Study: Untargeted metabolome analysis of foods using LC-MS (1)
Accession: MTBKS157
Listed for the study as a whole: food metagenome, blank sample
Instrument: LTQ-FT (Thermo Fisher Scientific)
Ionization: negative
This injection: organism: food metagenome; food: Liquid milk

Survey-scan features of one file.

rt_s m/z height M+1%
560 388.934 1.0e5 -
564 504.910 2.6e4 27
566 500.914 3.0e5 49
566 386.936 2.8e5 30
566 614.892 7.0e4 64
566 586.898 6.2e4 60
566 472.920 5.7e4 45
566 716.853 2.6e4 -
572 630.869 1.3e5 51
572 690.504 2.4e4 -
575 272.957 4.4e5 4
575 744.847 4.7e4 -
575 745.848 4.4e4 -
575 746.845 3.5e4 54
575 874.802 2.4e4 -
576 602.875 1.3e5 49
576 646.846 1.2e5 40
576 273.958 8.6e4 12
576 732.830 3.5e4 56
576 488.897 2.9e4 37
576 843.090 2.5e4 -
576 876.800 2.4e4 53
578 516.891 4.6e5 35
578 402.913 4.2e5 19
578 532.869 3.8e5 21
578 288.935 2.3e5 5
578 618.852 1.6e5 38
578 760.824 9.4e4 69
578 776.801 8.1e4 43
578 662.824 7.6e4 27
578 990.777 2.5e4 62
579 418.891 1.8e5 5
579 548.846 1.1e5 8
579 304.912 6.1e4 -
579 634.830 4.3e4 28
579 792.779 3.9e4 43
579 434.868 2.9e4 -
579 890.779 2.5e4 88
579 613.799 2.4e4 -
628 384.932 5.2e4 -
